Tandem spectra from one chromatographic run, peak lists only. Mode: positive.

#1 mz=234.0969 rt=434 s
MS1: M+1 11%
n,m/z,I %
1,41.0396,1
2,56.0502,7
3,57.0341,1
4,78.0346,1
5,80.0512,5
6,83.0385,4
7,84.0456,10
8,106.0310,3
9,112.0428,1
10,123.0578,100

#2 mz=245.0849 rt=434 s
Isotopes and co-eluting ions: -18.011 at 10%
n,m/z,I %
1,56.0513,8
2,70.0690,12
3,74.0254,8
4,80.0512,8
5,84.0495,12
6,86.0962,8
7,96.0480,8
8,102.9753,8
9,123.0562,100
10,142.0359,35

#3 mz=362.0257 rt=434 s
n,m/z,I %
1,70.0666,67
2,134.0320,100
3,136.0637,67
4,141.0528,67
5,147.0915,67
6,152.0343,67
7,184.0793,67
8,221.0525,67
9,229.9729,67
10,247.9846,100

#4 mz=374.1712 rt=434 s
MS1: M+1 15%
n,m/z,I %
1,70.0666,100
2,84.0417,3
3,88.0752,3
4,199.1135,34
5,227.1111,13
6,241.0928,8
7,245.1181,5
8,259.1035,24
9,277.1121,6
10,374.1720,6

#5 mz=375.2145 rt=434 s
n,m/z,I %
1,70.0654,100
2,71.0701,51
3,86.0975,34
4,136.0719,34
5,199.1175,84
6,200.1222,34
7,242.0955,34
8,246.1621,51
9,259.1080,34
10,375.2166,67

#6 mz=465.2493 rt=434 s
n,m/z,I %
1,70.0701,4
2,84.0443,4
3,84.9628,4
4,112.9819,4
5,118.0874,4
6,175.1224,9
7,244.1465,9
8,245.1291,9
9,262.1573,69
10,465.2493,100

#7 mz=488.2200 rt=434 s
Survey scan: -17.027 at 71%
n,m/z,I %
1,70.0690,60
2,136.0670,40
3,155.0820,40
4,212.1221,40
5,244.0982,40
6,288.9425,40
7,313.1536,40
8,341.1623,100
9,406.1443,40
10,465.2432,60

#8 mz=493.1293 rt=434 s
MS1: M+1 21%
n,m/z,I %
1,58.0211,2
2,70.0678,2
3,72.0819,31
4,76.0438,2
5,87.8682,2
6,112.0517,57
7,170.0674,100
8,324.0553,6
9,488.2124,4
10,488.7870,4

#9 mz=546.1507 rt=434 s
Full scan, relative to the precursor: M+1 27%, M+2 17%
n,m/z,I %
1,66.8896,5
2,85.0056,5
3,90.8640,5
4,112.0502,100
5,129.1251,5
6,136.0686,5
7,141.1029,5
8,167.0459,5
9,170.0655,15
10,324.0730,24

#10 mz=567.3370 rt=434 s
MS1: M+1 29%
n,m/z,I %
1,129.1060,3
2,177.0376,3
3,213.1283,9
4,231.0483,5
5,310.1863,100
6,337.2100,5
7,355.2097,13
8,421.1064,7
9,438.2819,9
10,567.3318,69

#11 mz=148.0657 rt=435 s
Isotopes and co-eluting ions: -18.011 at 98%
n,m/z,I %
1,41.0441,6
2,42.0414,3
3,46.9962,3
4,56.0513,16
5,57.0542,6
6,64.9295,6
7,84.0468,100
8,85.0496,28
9,102.0944,9
10,106.9069,6

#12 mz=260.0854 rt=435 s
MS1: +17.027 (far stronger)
n,m/z,I %
1,56.0502,37
2,57.0351,24
3,71.0499,24
4,84.0456,24
5,98.9761,100
6,104.1107,24
7,116.0741,24
8,125.0063,24
9,186.0810,24
10,196.0791,24

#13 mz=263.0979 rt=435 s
n,m/z,I %
1,70.0290,17
2,84.0456,100
3,85.0885,17
4,88.0422,29
5,102.0575,54
6,130.0530,23
7,134.0466,49
8,136.0440,17
9,153.0671,17
10,181.0694,23

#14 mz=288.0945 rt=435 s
n,m/z,I %
1,67.0598,29
2,70.0642,29
3,84.0481,72
4,102.0646,29
5,110.0774,57
6,130.0530,57
7,148.0612,29
8,156.0793,100
9,169.0645,29
10,185.0434,29

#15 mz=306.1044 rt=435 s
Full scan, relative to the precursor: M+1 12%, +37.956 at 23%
n,m/z,I %
1,70.0325,19
2,84.0456,74
3,88.0409,100
4,102.0561,34
5,130.0546,85
6,131.0518,55
7,136.0440,23
8,148.0646,85
9,185.0587,68
10,197.0583,30

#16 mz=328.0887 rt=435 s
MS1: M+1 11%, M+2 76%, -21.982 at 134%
n,m/z,I %
1,57.0723,31
2,70.0689,31
3,88.0448,31
4,130.0514,31
5,148.0629,31
6,156.0302,84
7,170.0582,31
8,172.0653,31
9,199.0381,100
10,285.0854,46

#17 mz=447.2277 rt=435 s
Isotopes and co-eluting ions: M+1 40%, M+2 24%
n,m/z,I %
1,70.0678,14
2,71.0855,14
3,85.1015,14
4,85.8902,7
5,99.1174,7
6,102.9111,7
7,112.0532,100
8,123.0593,7
9,147.1153,21
10,185.1046,14

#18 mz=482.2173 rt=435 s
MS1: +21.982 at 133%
n,m/z,I %
1,68.8823,16
2,76.0609,16
3,92.0548,16
4,112.0517,33
5,126.0550,49
6,133.0657,100
7,168.0755,33
8,186.0810,33
9,204.0940,82
10,336.1500,49

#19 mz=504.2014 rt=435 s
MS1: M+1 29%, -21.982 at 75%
n,m/z,I %
1,97.0297,9
2,112.0547,6
3,136.0653,6
4,184.0792,6
5,238.0886,9
6,243.0563,6
7,289.0953,12
8,358.1424,9
9,389.1648,19
10,504.2027,100

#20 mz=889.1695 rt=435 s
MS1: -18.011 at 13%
n,m/z,I %
1,57.8959,6
2,170.1040,6
3,174.0936,11
4,348.0836,11
5,358.1424,11
6,504.2121,17
7,524.0704,22
8,542.0881,100
9,629.0475,17
10,802.7745,11

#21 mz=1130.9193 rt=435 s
n,m/z,I %
1,272.1676,100
2,470.2308,73
3,488.2650,73
4,497.2872,91
5,498.2812,37
6,542.0881,37
7,568.3430,73
8,869.8944,37
9,948.9595,37
10,1044.2850,37

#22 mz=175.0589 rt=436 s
n,m/z,I %
1,60.0609,8
2,70.0689,100
3,71.0713,4
4,72.0831,4
5,74.0085,4
6,84.0868,4
7,88.0224,6
8,101.0209,6
9,116.0771,8
10,147.0267,6

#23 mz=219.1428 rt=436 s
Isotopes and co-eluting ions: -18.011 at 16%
n,m/z,I %
1,43.0175,4
2,48.9959,9
3,54.9801,4
4,56.0513,4
5,70.0689,13
6,71.9555,4
7,76.0683,4
8,82.0668,4
9,84.0829,100
10,98.9775,13

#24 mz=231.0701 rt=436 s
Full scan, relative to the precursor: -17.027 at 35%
n,m/z,I %
1,56.0513,25
2,70.0678,100
3,74.0629,25
4,83.0526,25
5,84.0829,50
6,88.0409,50
7,98.0429,25
8,110.9461,25
9,112.0591,25
10,133.1370,25

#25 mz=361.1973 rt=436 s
n,m/z,I %
1,70.0725,40
2,136.0670,40
3,141.0695,40
4,158.0997,60
5,175.1243,40
6,187.0734,40
7,195.0806,40
8,198.9509,100
9,296.1028,100
10,361.1942,60

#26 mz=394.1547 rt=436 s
n,m/z,I %
1,43.0092,16
2,70.0654,16
3,72.0867,16
4,88.0396,32
5,99.0027,16
6,116.0392,32
7,134.0483,100
8,175.1261,32
9,198.0440,32
10,394.1600,32

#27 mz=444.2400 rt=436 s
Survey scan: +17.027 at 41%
n,m/z,I %
1,84.0816,100
2,129.1059,100
3,152.0672,67
4,227.0899,67
5,264.1064,67
6,269.9810,67
7,270.1288,67
8,354.2091,67
9,414.2447,67
10,426.2583,67

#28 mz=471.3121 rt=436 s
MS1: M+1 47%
n,m/z,I %
1,70.0725,18
2,72.0819,100
3,123.0593,18
4,208.0664,18
5,225.0972,36
6,226.0745,18
7,291.1300,18
8,374.1637,18
9,453.1819,18
10,471.3163,45

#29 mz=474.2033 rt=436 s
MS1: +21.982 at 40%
n,m/z,I %
1,70.0666,100
2,74.0617,33
3,83.0615,33
4,127.0906,33
5,129.1139,33
6,155.0819,33
7,161.0948,65
8,171.0860,33
9,184.1154,33
10,352.2097,49

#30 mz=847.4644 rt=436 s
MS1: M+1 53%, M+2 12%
n,m/z,I %
1,50.9299,1
2,61.9853,1
3,76.0707,1
4,84.0443,1
5,185.1371,1
6,291.1012,1
7,343.1717,1
8,474.2927,3
9,760.4429,3
10,847.4672,100

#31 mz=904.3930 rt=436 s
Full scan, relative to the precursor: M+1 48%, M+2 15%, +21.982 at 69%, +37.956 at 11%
n,m/z,I %
1,204.0900,18
2,248.1350,43
3,274.0930,9
4,292.1116,14
5,366.1496,18
6,433.2065,14
7,451.2214,100
8,613.2685,27
9,657.2736,62
10,847.4508,46

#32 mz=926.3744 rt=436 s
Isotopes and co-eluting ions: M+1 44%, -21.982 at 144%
n,m/z,I %
1,70.0678,4
2,88.0514,4
3,248.1417,7
4,268.8576,7
5,395.9813,7
6,451.2154,11
7,613.2825,7
8,635.2593,11
9,904.3972,11
10,926.3797,100

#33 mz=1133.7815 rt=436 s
n,m/z,I %
1,272.1745,100
2,470.2491,58
3,471.2339,29
4,488.2650,29
5,497.2997,44
6,568.3195,73
7,699.4020,29
8,926.3540,80
9,1131.2076,44
10,1131.3494,44

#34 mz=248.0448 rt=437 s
n,m/z,I %
1,44.0514,2
2,56.0513,2
3,70.0678,8
4,72.0843,100
5,84.0816,2
6,97.0311,2
7,98.9859,2
8,136.0637,2
9,137.0704,2
10,150.0635,2

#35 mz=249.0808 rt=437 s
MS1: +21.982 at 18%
n,m/z,I %
1,43.0184,13
2,70.0290,90
3,72.0819,49
4,73.0864,48
5,74.0254,50
6,88.0462,100
7,116.0347,19
8,126.0187,19
9,134.0499,19
10,150.0222,25

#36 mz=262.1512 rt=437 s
n,m/z,I %
1,71.0736,11
2,84.0816,96
3,86.0975,55
4,98.9845,11
5,130.0898,8
6,142.0393,8
7,158.9543,11
8,184.9746,100
9,202.9792,14
10,244.0564,8

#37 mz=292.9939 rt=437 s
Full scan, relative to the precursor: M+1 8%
n,m/z,I %
1,55.0051,33
2,57.0733,33
3,60.0816,33
4,70.0689,33
5,83.0462,33
6,84.0816,33
7,86.0962,33
8,95.0835,33
9,176.9946,67
10,184.9746,100

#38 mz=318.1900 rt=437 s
n,m/z,I %
1,46.0672,67
2,70.0689,67
3,115.0920,67
4,116.0771,100
5,158.0926,67
6,203.1595,100
7,204.1422,67
8,270.1219,67
9,273.1701,67
10,301.1640,100

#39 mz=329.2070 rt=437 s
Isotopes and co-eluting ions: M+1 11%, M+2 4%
n,m/z,I %
1,70.0666,98
2,98.9845,36
3,114.1065,21
4,116.0725,24
5,127.0890,67
6,155.0854,31
7,158.0979,20
8,175.1261,100
9,255.1530,37
10,329.2061,61

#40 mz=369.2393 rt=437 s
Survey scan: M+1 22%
n,m/z,I %
1,70.0654,62
2,102.0930,38
3,112.0517,100
4,127.0922,38
5,175.1298,50
6,213.1262,50
7,255.1507,38
8,329.2137,38
9,352.2123,38
10,369.2379,62

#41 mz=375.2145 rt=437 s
n,m/z,I %
1,47.0723,50
2,70.0678,100
3,86.0975,100
4,93.1312,50
5,102.0589,100
6,127.0574,100
7,130.0914,100
8,187.0811,100
9,296.2793,100
10,329.6780,100

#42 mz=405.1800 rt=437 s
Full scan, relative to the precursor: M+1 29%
n,m/z,I %
1,70.0666,50
2,84.0494,75
3,97.0311,50
4,102.0561,75
5,129.0708,75
6,147.1153,50
7,148.0612,50
8,195.0826,100
9,259.1125,75
10,290.1596,75

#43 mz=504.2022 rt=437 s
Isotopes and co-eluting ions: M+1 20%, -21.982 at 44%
n,m/z,I %
1,70.0654,10
2,72.0819,10
3,136.0653,10
4,213.1303,15
5,287.1416,10
6,289.1025,20
7,356.2646,10
8,358.1371,15
9,389.1676,20
10,504.2027,100

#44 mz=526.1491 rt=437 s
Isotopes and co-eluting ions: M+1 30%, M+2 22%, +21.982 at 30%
n,m/z,I %
1,70.0666,75
2,132.0027,50
3,211.0264,100
4,219.0490,75
5,231.0525,50
6,235.0258,100
7,305.0347,100
8,397.1007,75
9,451.1139,75
10,509.1344,75

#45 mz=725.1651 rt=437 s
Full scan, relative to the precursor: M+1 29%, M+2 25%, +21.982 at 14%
n,m/z,I %
1,41.9121,4
2,46.9528,4
3,68.9220,4
4,70.0666,4
5,184.0792,100
6,362.0226,8
7,386.0604,16
8,497.2464,8
9,513.0614,8
10,723.5308,8

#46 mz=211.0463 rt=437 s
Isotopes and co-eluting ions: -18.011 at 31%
n,m/z,I %
1,50.0562,100
2,58.0383,100
3,70.0666,100
4,74.0496,100
5,80.0500,100
6,91.9322,100
7,93.0648,100
8,96.0838,100
9,108.0448,100
10,138.0645,100

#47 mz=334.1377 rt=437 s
n,m/z,I %
1,76.0413,67
2,84.0443,67
3,102.0618,100
4,119.0884,67
5,123.0562,100
6,124.0638,67
7,130.0531,100
8,136.0638,100
9,142.0578,67
10,147.0864,100

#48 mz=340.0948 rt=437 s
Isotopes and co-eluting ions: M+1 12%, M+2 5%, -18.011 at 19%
n,m/z,I %
1,84.0456,41
2,85.0406,31
3,113.0387,18
4,130.0531,35
5,131.0486,100
6,155.0890,30
7,181.0676,54
8,193.0349,16
9,199.0798,25
10,256.1036,22

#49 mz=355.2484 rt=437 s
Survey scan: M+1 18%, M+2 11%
n,m/z,I %
1,70.0666,10
2,84.0830,100
3,85.0432,10
4,130.0498,21
5,131.0486,57
6,155.0855,16
7,181.0695,16
8,193.0349,16
9,204.0439,16
10,256.1058,16

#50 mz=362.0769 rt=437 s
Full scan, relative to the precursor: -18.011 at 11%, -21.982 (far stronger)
n,m/z,I %
1,70.0655,16
2,147.0830,32
3,152.0378,49
4,167.0459,40
5,195.0827,100
6,221.0609,40
7,278.0862,24
8,287.0346,32
9,296.0981,76
10,344.0863,32

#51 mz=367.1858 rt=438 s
n,m/z,I %
1,68.0648,33
2,70.0666,67
3,144.0833,67
4,152.0656,100
5,153.0654,100
6,155.0995,67
7,170.0876,67
8,176.1450,100
9,184.0812,67
10,244.1773,67

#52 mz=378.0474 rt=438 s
n,m/z,I %
1,84.0469,67
2,110.0716,67
3,122.0760,67
4,123.0781,100
5,136.0621,67
6,166.0810,67
7,179.1100,100
8,183.0112,67
9,185.0301,67
10,312.0703,100

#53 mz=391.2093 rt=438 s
n,m/z,I %
1,60.0446,8
2,70.0678,8
3,85.0743,8
4,113.0731,8
5,149.0256,100
6,227.1218,33
7,244.1400,12
8,262.1574,43
9,287.1513,12
10,391.2110,71

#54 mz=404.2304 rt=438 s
n,m/z,I %
1,71.0749,33
2,101.0421,33
3,129.1012,67
4,130.0915,67
5,147.1205,67
6,258.1182,67
7,299.7269,67
8,386.2207,100
9,387.2046,100
10,391.2221,67

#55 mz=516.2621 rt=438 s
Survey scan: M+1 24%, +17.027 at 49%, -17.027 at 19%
n,m/z,I %
1,53.0589,25
2,57.0734,50
3,70.0655,50
4,82.1012,25
5,86.0988,50
6,136.0638,50
7,175.1225,50
8,212.7695,50
9,272.1770,100
10,401.2312,75

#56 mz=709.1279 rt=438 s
n,m/z,I %
1,122.9705,10
2,168.0446,5
3,174.0288,5
4,187.0812,5
5,307.8221,10
6,346.0573,100
7,362.0843,10
8,386.0578,45
9,648.2937,10
10,664.4707,10

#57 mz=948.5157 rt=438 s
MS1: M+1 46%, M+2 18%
n,m/z,I %
1,73.8780,1
2,90.0527,1
3,135.9097,1
4,152.8186,1
5,171.9714,1
6,611.5543,2
7,709.0654,5
8,709.3835,2
9,865.4240,2
10,948.5184,100

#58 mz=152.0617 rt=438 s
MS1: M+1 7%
n,m/z,I %
1,43.0314,7
2,77.0398,14
3,79.0586,14
4,80.0538,14
5,106.0702,14
6,107.0757,28
7,109.0567,14
8,110.0378,100
9,135.0347,84
10,152.0640,21

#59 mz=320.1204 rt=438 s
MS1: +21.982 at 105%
n,m/z,I %
1,46.0673,30
2,114.0617,30
3,127.0623,45
4,130.0548,30
5,145.9604,100
6,148.0682,30
7,158.1282,30
8,177.9535,45
9,189.0202,45
10,191.9705,61

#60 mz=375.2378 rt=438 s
n,m/z,I %
1,84.0844,4
2,97.0313,6
3,110.0378,3
4,130.0949,3
5,135.0331,13
6,141.0730,4
7,152.0640,100
8,158.0929,3
9,186.1292,3
10,375.2362,23

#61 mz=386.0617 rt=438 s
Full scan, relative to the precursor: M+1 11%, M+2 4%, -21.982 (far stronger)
n,m/z,I %
1,84.0831,3
2,119.0134,39
3,120.9715,30
4,136.0688,5
5,152.0588,5
6,174.0438,100
7,235.0132,9
8,254.0904,3
9,306.0989,3
10,375.2416,3

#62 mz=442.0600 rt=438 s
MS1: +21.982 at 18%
n,m/z,I %
1,97.0299,12
2,120.9715,5
3,135.0315,5
4,136.0655,5
5,148.0699,5
6,152.0623,100
7,174.0401,7
8,230.0521,5
9,273.1264,5
10,292.1049,7

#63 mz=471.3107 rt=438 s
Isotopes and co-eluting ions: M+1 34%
n,m/z,I %
1,70.0667,11
2,72.0832,100
3,97.0313,11
4,147.0780,11
5,152.0623,16
6,208.0728,16
7,209.0694,11
8,225.0975,21
9,325.2458,16
10,471.3171,52

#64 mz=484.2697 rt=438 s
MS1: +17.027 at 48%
n,m/z,I %
1,152.0571,40
2,227.1220,40
3,272.1495,100
4,309.9739,60
5,332.7452,40
6,355.0883,60
7,369.1548,60
8,398.4439,40
9,403.7438,40
10,466.1628,60

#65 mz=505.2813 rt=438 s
n,m/z,I %
1,70.0702,15
2,123.0548,15
3,129.1077,15
4,152.0605,15
5,230.1182,22
6,258.1523,22
7,324.1620,15
8,359.1651,22
9,386.2074,15
10,505.2865,100

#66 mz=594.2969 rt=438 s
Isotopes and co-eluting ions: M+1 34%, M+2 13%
n,m/z,I %
1,70.0679,3
2,136.0655,3
3,175.1190,3
4,199.1138,7
5,254.0143,3
6,276.1728,7
7,288.0668,3
8,391.2142,10
9,479.2647,19
10,594.2943,100

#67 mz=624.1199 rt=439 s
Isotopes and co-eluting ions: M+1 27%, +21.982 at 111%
n,m/z,I %
1,105.0048,7
2,152.0588,100
3,198.2402,7
4,204.0883,7
5,213.8021,7
6,241.0910,7
7,310.7315,7
8,327.1800,13
9,364.0798,85
10,594.3046,34

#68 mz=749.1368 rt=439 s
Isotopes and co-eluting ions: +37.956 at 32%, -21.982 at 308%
n,m/z,I %
1,54.9124,5
2,64.8990,5
3,152.0623,10
4,174.0457,10
5,364.0932,10
6,386.0583,100
7,586.8729,10
8,590.2380,10
9,624.3834,10
10,749.1391,26

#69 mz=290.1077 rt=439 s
n,m/z,I %
1,60.0577,15
2,69.0388,15
3,72.0832,100
4,76.0402,15
5,84.0470,22
6,93.0337,15
7,97.0340,15
8,111.0485,15
9,130.0580,15
10,170.0639,22

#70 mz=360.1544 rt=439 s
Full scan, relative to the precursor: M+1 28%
n,m/z,I %
1,70.0655,100
2,73.0301,5
3,85.0407,5
4,109.0317,10
5,124.0545,10
6,134.0468,10
7,185.0991,10
8,199.1137,20
9,245.0898,20
10,313.1341,10

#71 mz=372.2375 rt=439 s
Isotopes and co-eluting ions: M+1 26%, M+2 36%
n,m/z,I %
1,70.0667,100
2,84.0818,50
3,98.9846,50
4,111.0455,50
5,123.0579,75
6,129.1045,50
7,147.0831,50
8,155.0926,50
9,155.8321,50
10,163.0398,50

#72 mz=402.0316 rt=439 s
n,m/z,I %
1,42.0469,18
2,44.0496,18
3,68.0533,18
4,70.0632,18
5,97.0340,37
6,112.0533,100
7,190.0146,37
8,269.9790,37
9,287.9928,92
10,322.0576,37

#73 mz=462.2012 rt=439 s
n,m/z,I %
1,70.0679,30
2,73.0469,30
3,97.0326,30
4,112.0518,30
5,152.0639,45
6,205.0893,45
7,287.9880,60
8,341.0329,100
9,429.1158,45
10,444.1776,45

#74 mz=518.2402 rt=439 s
n,m/z,I %
1,70.0702,13
2,72.0820,25
3,136.0688,63
4,137.0657,51
5,170.0676,25
6,287.1373,25
7,341.0251,25
8,348.0893,74
9,349.0864,100
10,429.1013,38

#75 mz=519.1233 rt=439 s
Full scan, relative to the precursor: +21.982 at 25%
n,m/z,I %
1,48.0659,13
2,70.0679,13
3,134.0420,26
4,136.0671,53
5,152.0588,100
6,348.0815,26
7,349.0733,26
8,350.0823,26
9,364.0582,40
10,501.0306,40

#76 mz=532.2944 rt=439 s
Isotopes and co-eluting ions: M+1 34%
n,m/z,I %
1,84.0830,14
2,102.0619,14
3,129.1109,28
4,136.0655,14
5,143.0193,35
6,184.0833,14
7,205.0994,21
8,385.2274,14
9,436.7567,14
10,532.3007,100

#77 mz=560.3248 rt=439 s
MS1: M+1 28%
n,m/z,I %
1,70.0655,20
2,129.1061,40
3,136.0671,40
4,200.1403,60
5,214.1310,40
6,276.1610,100
7,285.1688,60
8,347.2246,40
9,413.2562,40
10,532.2910,60

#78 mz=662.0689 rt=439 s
n,m/z,I %
1,79.0373,25
2,123.0579,25
3,132.0788,25
4,135.8623,25
5,324.0708,50
6,402.0314,75
7,499.9962,75
8,560.3279,100
9,564.0900,50
10,602.0105,50

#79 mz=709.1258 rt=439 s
n,m/z,I %
1,70.0655,10
2,84.1204,10
3,95.0562,10
4,120.0582,10
5,136.0688,10
6,346.0576,100
7,386.0664,42
8,429.0431,21
9,497.0967,21
10,662.3754,21

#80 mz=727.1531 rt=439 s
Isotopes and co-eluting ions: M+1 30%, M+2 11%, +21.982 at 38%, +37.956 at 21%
n,m/z,I %
1,72.1023,3
2,84.0843,3
3,135.0363,3
4,147.8340,3
5,152.0657,35
6,179.0217,3
7,182.8517,3
8,346.0628,16
9,364.0877,100
10,404.2239,7

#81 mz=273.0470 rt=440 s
n,m/z,I %
1,69.0342,100
2,70.0667,100
3,93.0338,100
4,97.0327,100
5,98.9903,100
6,117.0758,100
7,139.0473,100
8,225.8954,100
9,226.0897,100
10,226.2821,100

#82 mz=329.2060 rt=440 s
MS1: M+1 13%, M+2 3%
n,m/z,I %
1,70.0656,91
2,98.9847,37
3,116.0728,23
4,127.0909,71
5,158.0930,26
6,175.1246,100
7,215.1214,32
8,255.1490,27
9,312.1751,24
10,329.2068,58

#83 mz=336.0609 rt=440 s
n,m/z,I %
1,70.0656,17
2,84.0444,33
3,97.0313,93
4,104.1095,29
5,123.0564,29
6,124.0390,100
7,126.0568,69
8,133.0643,23
9,175.1209,17
10,329.2119,17

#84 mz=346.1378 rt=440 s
n,m/z,I %
1,70.0667,87
2,97.0299,14
3,98.9861,80
4,112.0519,21
5,119.0150,21
6,120.9685,77
7,134.0356,100
8,137.0658,14
9,177.0698,14
10,181.0566,14

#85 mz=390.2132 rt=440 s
n,m/z,I %
1,70.0656,22
2,84.0805,22
3,129.1014,56
4,130.0901,22
5,152.0606,34
6,173.0978,22
7,187.1142,22
8,204.1386,34
9,372.2044,56
10,390.2088,100

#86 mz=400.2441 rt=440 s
n,m/z,I %
1,97.0341,42
2,98.0362,18
3,102.0591,24
4,136.0640,61
5,137.0707,24
6,250.1053,57
7,251.1087,100
8,299.1097,30
9,329.2119,24
10,400.2500,61

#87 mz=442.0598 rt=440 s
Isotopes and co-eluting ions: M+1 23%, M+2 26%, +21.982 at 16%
n,m/z,I %
1,97.0258,22
2,135.0364,8
3,136.0640,8
4,152.0589,100
5,208.0709,8
6,244.1316,8
7,250.1009,8
8,251.0975,8
9,257.0878,8
10,292.1194,12

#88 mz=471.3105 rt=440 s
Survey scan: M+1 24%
n,m/z,I %
1,70.0644,6
2,72.0809,100
3,84.0444,6
4,97.0299,6
5,136.0640,6
6,152.0589,9
7,208.0668,6
8,225.0976,12
9,239.0877,9
10,387.1223,9

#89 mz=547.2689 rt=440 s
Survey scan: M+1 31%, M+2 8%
n,m/z,I %
1,175.1228,3
2,184.0796,3
3,259.1492,2
4,311.1479,2
5,325.0635,2
6,503.2354,2
7,512.2224,2
8,517.2603,2
9,529.2640,2
10,547.2682,100

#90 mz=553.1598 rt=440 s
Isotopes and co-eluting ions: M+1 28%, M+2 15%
n,m/z,I %
1,99.0588,15
2,130.0500,15
3,211.0227,22
4,235.0349,29
5,258.0644,22
6,305.0329,22
7,455.0995,37
8,536.1276,22
9,547.2748,100
10,553.1657,67

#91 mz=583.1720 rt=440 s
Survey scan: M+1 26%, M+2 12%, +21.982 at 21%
n,m/z,I %
1,177.0380,19
2,211.0268,27
3,231.0530,27
4,307.0686,33
5,355.0832,32
6,362.0582,24
7,379.0874,57
8,454.1257,100
9,508.1307,77
10,583.1680,95

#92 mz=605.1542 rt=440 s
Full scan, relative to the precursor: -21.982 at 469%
n,m/z,I %
1,211.0268,7
2,278.0797,11
3,379.0792,11
4,454.1227,15
5,476.1258,18
6,508.1402,11
7,543.1139,15
8,583.1578,15
9,587.1387,15
10,605.1495,100

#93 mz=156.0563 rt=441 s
n,m/z,I %
1,56.0503,7
2,58.0683,8
3,66.0361,2
4,68.0521,5
5,81.0477,10
6,82.0554,18
7,83.0629,66
8,93.0486,43
9,95.0644,9
10,110.0761,100

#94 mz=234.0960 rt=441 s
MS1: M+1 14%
n,m/z,I %
1,56.0503,8
2,58.0672,7
3,80.0500,8
4,83.0629,17
5,84.0456,13
6,93.0486,9
7,110.0746,17
8,111.0484,4
9,123.0578,100
10,155.0768,5

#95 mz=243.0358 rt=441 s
n,m/z,I %
1,43.0203,34
2,56.0513,17
3,68.0544,34
4,70.0655,34
5,71.0630,17
6,80.0500,17
7,84.0405,34
8,109.0331,52
9,123.0563,100
10,136.0622,34

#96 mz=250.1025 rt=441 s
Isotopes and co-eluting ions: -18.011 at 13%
n,m/z,I %
1,42.0078,25
2,43.0037,25
3,45.0033,25
4,56.0555,25
5,69.0364,50
6,97.0298,100
7,101.0648,50
8,136.0704,75
9,205.0751,50
10,250.1006,50

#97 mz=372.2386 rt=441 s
n,m/z,I %
1,58.0618,50
2,70.0667,75
3,74.0593,50
4,84.0843,50
5,123.0578,75
6,129.0613,75
7,163.0487,75
8,227.1071,50
9,244.1445,100
10,275.1739,50

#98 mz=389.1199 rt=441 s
n,m/z,I %
1,42.0360,9
2,70.0690,26
3,71.0867,18
4,122.0761,100
5,129.0581,26
6,152.0570,93
7,170.0730,18
8,204.1444,18
9,218.8142,18
10,268.0519,35

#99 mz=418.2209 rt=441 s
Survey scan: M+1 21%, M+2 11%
n,m/z,I %
1,71.0713,15
2,102.0533,15
3,112.0905,15
4,115.0891,44
5,152.0587,29
6,175.1244,100
7,223.1281,29
8,244.1050,29
9,287.1490,29
10,401.1835,29

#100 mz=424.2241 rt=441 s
n,m/z,I %
1,70.0678,34
2,100.0768,17
3,110.0761,17
4,112.0533,17
5,117.0711,25
6,127.0971,25
7,164.0120,17
8,175.1244,25
9,286.1568,25
10,304.1765,100

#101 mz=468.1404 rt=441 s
n,m/z,I %
1,44.0533,6
2,70.0678,6
3,97.0312,12
4,136.0654,100
5,152.0587,46
6,171.0788,23
7,348.0865,29
8,383.4337,12
9,408.0188,12
10,468.1460,12

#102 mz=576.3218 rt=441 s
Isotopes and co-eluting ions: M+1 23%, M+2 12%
n,m/z,I %
1,46.9991,2
2,54.9176,2
3,72.0820,2
4,96.0054,2
5,136.0704,2
6,152.0604,4
7,241.1432,4
8,373.2404,9
9,479.2829,4
10,576.3151,100

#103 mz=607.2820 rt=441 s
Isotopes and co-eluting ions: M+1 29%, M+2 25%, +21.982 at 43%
n,m/z,I %
1,44.0635,13
2,194.0517,26
3,276.1329,26
4,360.1590,26
5,377.1713,26
6,460.2191,26
7,478.1175,26
8,492.2298,26
9,576.3286,100
10,589.2854,26

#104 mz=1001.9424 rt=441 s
n,m/z,I %
1,165.1605,50
2,169.9520,50
3,219.1137,100
4,516.2597,100
5,842.3862,100
6,884.3839,100
7,903.6967,100
8,919.9201,100
9,984.4266,100
10,993.4291,100

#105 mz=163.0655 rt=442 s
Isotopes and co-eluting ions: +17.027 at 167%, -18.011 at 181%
n,m/z,I %
1,45.0353,100
2,45.9538,43
3,58.0286,43
4,80.0524,50
5,84.0236,50
6,104.0448,100
7,120.0826,50
8,135.0622,50
9,148.8179,100
10,158.0484,50

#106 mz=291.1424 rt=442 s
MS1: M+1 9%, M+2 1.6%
n,m/z,I %
1,70.0666,100
2,88.0409,20
3,112.0918,6
4,113.0745,8
5,115.0889,11
6,116.0740,47
7,134.0515,7
8,159.0819,13
9,176.0721,22
10,246.1179,12

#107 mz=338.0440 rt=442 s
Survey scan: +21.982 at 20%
n,m/z,I %
1,70.0654,90
2,115.0859,17
3,116.0725,100
4,133.1013,21
5,158.0590,17
6,159.0766,21
7,176.0703,39
8,204.0337,21
9,246.1157,22
10,291.1491,17

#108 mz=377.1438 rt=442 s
n,m/z,I %
1,68.0903,33
2,74.0435,33
3,107.0318,33
4,122.0837,33
5,123.0764,33
6,130.0562,33
7,136.0653,33
8,137.8844,33
9,185.0605,67
10,257.0872,100

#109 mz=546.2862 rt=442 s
n,m/z,I %
1,52.8983,12
2,70.0607,12
3,104.0964,12
4,112.0532,83
5,129.8863,12
6,136.0555,12
7,324.0753,23
8,528.2642,23
9,529.2790,23
10,546.2810,100

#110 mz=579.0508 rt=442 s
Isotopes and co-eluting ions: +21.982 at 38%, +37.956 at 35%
n,m/z,I %
1,70.0654,100
2,72.0867,50
3,85.9384,50
4,97.0269,50
5,154.0911,50
6,168.8434,50
7,170.0654,50
8,171.1264,50
9,174.8695,50
10,329.2060,100

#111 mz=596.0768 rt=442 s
n,m/z,I %
1,49.9279,6
2,97.0311,100
3,113.0895,6
4,120.8369,6
5,124.9120,6
6,136.0718,6
7,177.0095,12
8,274.9848,12
9,292.9961,12
10,405.0317,44

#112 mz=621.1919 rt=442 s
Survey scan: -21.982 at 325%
n,m/z,I %
1,80.0210,13
2,97.0283,27
3,165.1603,13
4,185.8491,13
5,189.0759,13
6,425.0375,27
7,465.9859,40
8,552.6092,27
9,559.0835,27
10,621.1941,100

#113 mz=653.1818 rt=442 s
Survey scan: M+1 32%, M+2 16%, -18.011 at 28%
n,m/z,I %
1,54.9905,7
2,171.0860,31
3,207.1086,7
4,245.0717,7
5,349.1252,10
6,381.1141,7
7,421.1091,7
8,487.1259,10
9,591.1762,100
10,653.1904,10

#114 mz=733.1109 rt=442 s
n,m/z,I %
1,174.0416,20
2,182.8571,20
3,184.0773,20
4,305.0076,40
5,386.0658,60
6,428.0590,40
7,591.1625,100
8,604.0353,80
9,622.0666,40
10,733.1149,40

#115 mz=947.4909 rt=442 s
n,m/z,I %
1,71.0701,13
2,92.8940,13
3,216.8062,13
4,334.2716,26
5,383.1223,13
6,386.0437,13
7,439.9042,13
8,454.8497,13
9,733.3166,26
10,947.4879,100

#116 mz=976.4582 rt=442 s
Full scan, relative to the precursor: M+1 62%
n,m/z,I %
1,98.9677,12
2,144.0849,12
3,165.0465,12
4,204.0779,12
5,503.6000,25
6,664.1442,25
7,947.1591,25
8,947.4619,25
9,948.1456,25
10,976.4604,100

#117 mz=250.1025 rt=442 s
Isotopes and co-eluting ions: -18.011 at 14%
n,m/z,I %
1,72.0832,100
2,74.0255,67
3,84.0483,67
4,97.0312,100
5,105.0004,67
6,112.0281,67
7,136.0671,100
8,140.0200,67
9,186.0237,67
10,223.9414,67

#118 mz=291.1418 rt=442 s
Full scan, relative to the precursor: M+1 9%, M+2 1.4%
n,m/z,I %
1,70.0667,100
2,88.0410,17
3,115.0906,9
4,116.0742,50
5,134.0517,8
6,158.0593,7
7,159.0804,12
8,176.0724,18
9,246.1161,12
10,291.1400,7

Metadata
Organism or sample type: Homo sapiens
MS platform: ABI Sciex 6600 TripleTOF
Strain: MCF-7
Genotype: wild type
Material: breast cancer cells
Run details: chromatography: Reversed phase; ACQUITY UPLC BEH Amide (100 x 2.1mm,1.7um)
Study: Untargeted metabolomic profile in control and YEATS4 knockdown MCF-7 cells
